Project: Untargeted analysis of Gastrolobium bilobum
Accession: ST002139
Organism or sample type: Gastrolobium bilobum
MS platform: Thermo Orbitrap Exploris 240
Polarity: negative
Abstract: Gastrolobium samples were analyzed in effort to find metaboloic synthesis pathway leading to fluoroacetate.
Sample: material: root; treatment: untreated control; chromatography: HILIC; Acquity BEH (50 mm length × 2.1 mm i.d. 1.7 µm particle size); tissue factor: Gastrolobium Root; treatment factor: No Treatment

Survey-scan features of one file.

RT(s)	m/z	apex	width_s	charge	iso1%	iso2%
32	225.978	7.1e4	7	-	-	-
33	145.051	1.7e5	2	-	-	-
33	98.939	7.0e4	10	-	-	-
33	141.868	6.2e4	6	-	-	-
33	185.866	8.9e4	10	-	-	-
33	142.929	6.8e4	28	-	-	-
33	275.906	8.4e4	14	-	-	-
33	394.172	6.5e4	3	-	-	-
33	302.088	4.3e4	2	-	-	-
33	239.092	1.2e5	2	-	-	-
33	197.890	1.4e5	18	-	-	-
33	291.084	4.6e4	4	-	-	-
33	377.182	4.5e4	3	-	-	-
34	140.035	1.1e5	5	-	-	-
34	99.926	5.1e4	1	-	-	-
34	254.028	5.1e4	4	-	-	-
34	526.120	1.4e5	8	1	28	-
35	492.115	1.6e5	2	1	31	-
35	537.108	4.3e4	2	-	-	-
35	475.125	7.1e4	2	-	-	-
35	158.046	6.7e4	5	-	-	-
35	272.039	6.0e4	4	-	-	-
35	204.051	5.4e4	6	-	-	-
35	396.151	5.3e4	3	-	-	-
35	514.325	7.8e4	4	-	-	-
35	536.105	1.4e5	2	-	-	-
35	519.114	6.9e4	2	-	-	-
35	218.046	5.6e4	3	-	-	-
35	201.077	5.6e4	1	-	-	-
36	89.024	2.6e5	6	-	-	-
36	190.051	5.8e4	3	-	-	-
36	157.968	4.4e4	2	-	-	-
36	182.994	5.5e5	2	1	10	-
36	173.963	1.1e5	2	-	-	-
36	190.965	8.1e4	2	-	-	-
36	139.004	3.8e5	2	-	-	-
36	95.014	4.4e4	2	-	-	-
36	257.030	9.8e4	4	-	-	-
36	201.958	6.0e4	2	-	-	-
36	146.923	5.0e4	13	-	-	-
36	185.947	4.6e4	5	-	-	-
37	89.024	3.0e5	6	-	-	-
37	167.837	1.5e5	23	-	-	-
37	336.859	4.4e4	6	-	-	-
37	185.082	1.4e5	6	-	-	-
37	171.947	1.1e5	12	-	-	-
37	93.008	3.8e5	2	-	-	-
37	153.019	5.7e4	3	-	-	-
37	287.037	5.3e4	5	-	-	-
38	175.981	1.2e5	24	-	-	-
38	273.891	5.9e4	21	-	-	-
38	192.841	4.5e4	28	-	-	-
38	169.834	1.7e5	24	-	-	-
38	144.992	4.5e4	7	-	-	-
38	128.960	1.7e5	12	-	-	-
38	477.104	5.7e4	4	-	-	-
38	80.002	4.6e4	2	-	-	-
38	171.066	1.4e5	8	-	-	-
38	251.020	4.2e4	16	-	-	-
38	508.110	1.0e5	3	-	-	-
39	463.125	2.3e5	4	-	-	-
39	226.979	5.7e4	11	-	-	-
39	315.833	4.4e4	11	-	-	-
39	285.909	5.6e4	16	-	-	-
39	362.073	6.1e4	4	-	-	-
39	159.030	4.9e4	3	-	-	-
39	464.128	5.9e4	6	-	-	-
39	102.020	1.2e5	3	-	-	-
39	281.063	8.8e4	5	-	-	-
39	227.056	6.3e4	2	-	-	-
39	491.120	6.0e4	3	-	-	-
40	119.947	7.3e4	18	-	-	-
40	180.900	1.5e5	23	-	-	-
40	194.924	4.4e4	5	-	-	-
40	126.905	6.7e4	4	-	-	-
41	229.072	4.2e4	3	-	-	-
41	197.963	2.8e5	24	-	-	-
41	229.035	4.7e4	3	-	-	-
41	102.949	8.2e4	12	-	-	-
41	133.992	7.1e4	7	-	-	-
41	240.036	1.4e5	6	-	-	-
41	129.976	1.3e5	27	-	-	-
41	390.870	5.7e4	25	-	-	-
41	248.887	5.5e4	9	-	-	-
42	291.033	8.2e4	6	-	-	-
42	206.067	5.9e4	4	-	-	-
42	170.833	5.3e4	6	-	-	-
42	249.942	4.4e4	12	-	-	-
42	177.903	6.1e4	22	-	-	-
42	227.059	4.8e4	2	-	-	-
42	101.981	4.3e4	16	-	-	-
42	335.891	7.1e4	14	-	-	-
42	93.008	3.8e5	4	-	-	-
42	223.057	4.8e4	3	-	-	-
42	317.830	4.4e4	3	-	-	-
42	383.190	4.4e4	8	-	-	-
42	134.865	1.3e5	27	-	-	-
42	274.890	4.8e4	6	-	-	-
42	171.832	9.2e4	21	-	-	-
42	236.953	6.9e4	4	-	-	-
43	102.932	4.4e4	5	-	-	-
43	116.929	1.8e5	32	-	-	-
43	164.836	1.2e5	23	-	-	-
43	99.926	6.7e4	28	-	-	-
43	293.176	6.0e4	18	-	-	-
43	227.055	5.6e4	2	-	-	-
43	221.903	4.3e4	8	-	-	-
43	175.061	3.2e5	11	-	-	-
43	170.871	7.5e4	19	-	-	-
43	248.960	5.4e4	2	-	-	-
44	132.868	1.7e5	27	-	-	-
44	273.045	6.4e4	3	-	-	-
44	342.877	5.7e4	17	-	-	-
44	82.972	4.9e4	5	-	-	-
44	128.960	1.6e5	2	-	-	-
44	247.960	8.9e4	23	-	-	-
44	386.841	6.3e4	20	-	-	-
44	213.017	5.6e4	6	-	-	-
44	68.996	1.3e5	16	-	-	-
44	326.903	7.0e4	14	-	-	-
44	222.077	6.6e4	9	-	-	-
44	182.897	5.1e4	16	-	-	-
44	431.192	4.4e4	4	-	-	-
44	213.879	1.3e5	19	-	-	-
44	222.048	1.0e5	8	-	-	-
44	448.183	6.5e4	4	1	25	-
45	194.906	1.5e5	20	-	-	-
45	187.061	1.5e5	3	-	-	-
45	136.910	5.3e4	2	-	-	-
45	223.909	5.3e4	13	-	-	-
45	253.068	6.0e4	4	-	-	-
45	181.072	4.9e4	3	-	-	-
45	352.159	5.2e4	3	-	-	-
46	215.877	6.3e4	6	-	-	-
46	160.842	3.3e5	23	-	-	-
46	227.057	5.4e4	1	-	-	-
46	297.153	6.9e4	25	-	-	-
46	136.863	6.5e4	27	-	-	-
46	184.984	4.2e4	3	-	-	-
46	170.024	6.7e4	4	-	-	-
46	172.868	5.7e4	10	-	-	-
46	339.200	4.2e4	9	-	-	-
47	93.008	3.7e5	1	-	-	-
47	233.973	5.8e4	3	-	-	-
47	325.862	4.3e4	4	-	-	-
47	134.047	4.7e5	5	-	-	-
47	364.089	7.5e4	4	-	-	-
47	255.927	5.6e4	2	-	-	-
47	316.739	1.0e5	1	-	-	-
48	298.037	2.1e5	4	-	-	-
48	131.035	1.5e5	2	-	-	-
48	299.919	1.2e5	25	-	-	-
48	347.098	5.8e4	4	-	-	-
48	249.044	5.6e4	4	-	-	-
48	262.976	4.5e4	6	-	-	-
48	68.996	1.3e5	9	-	-	-
48	180.973	5.6e4	18	-	-	-
49	258.916	1.8e5	24	-	-	-
49	102.957	5.7e4	16	-	-	-
49	227.056	6.2e4	2	-	-	-
49	188.942	7.0e4	24	-	-	-
50	96.020	4.4e4	2	-	-	-
50	333.083	2.0e5	4	1	21	-
50	350.073	4.3e5	5	-	-	-
50	163.986	5.4e4	17	-	-	-
50	101.941	4.9e4	4	-	-	-
51	351.076	6.3e4	3	-	-	-
51	323.054	1.2e5	4	-	-	-
51	155.874	5.1e4	9	-	-	-
51	191.932	4.5e4	2	-	-	-
51	162.839	3.5e5	23	-	-	-
51	66.010	1.0e5	2	-	-	-
51	215.877	5.3e4	3	-	-	-
51	401.070	1.1e5	4	-	-	-
51	102.932	4.6e4	3	-	-	-
52	93.008	3.8e5	2	-	-	-
53	203.937	4.9e4	8	-	-	-
53	235.954	4.7e4	5	-	-	-
53	229.937	2.8e5	27	-	-	-
53	233.937	1.1e5	25	-	-	-
53	68.014	5.2e4	13	-	-	-
53	93.008	3.6e5	1	-	-	-
53	134.895	8.8e4	10	-	-	-
53	131.035	1.3e5	3	-	-	-
53	308.039	5.9e4	11	-	-	-
53	173.046	5.2e4	5	-	-	-
53	157.014	3.2e5	3	1	9	-
53	227.058	6.1e4	3	-	-	-
53	146.035	5.3e4	2	-	-	-
54	134.047	1.1e5	1	-	-	-
54	232.931	5.3e5	26	-	-	-
54	274.018	7.2e4	3	-	-	-
54	322.986	5.6e4	4	-	-	-
54	187.942	5.5e5	26	-	-	-
54	233.929	1.6e5	27	-	-	-
54	339.838	7.9e4	15	-	-	-
54	497.113	5.4e4	3	-	-	-
54	433.114	5.0e5	5	-	-	-
54	204.086	7.0e4	4	-	-	-
54	288.965	6.2e4	3	-	-	-
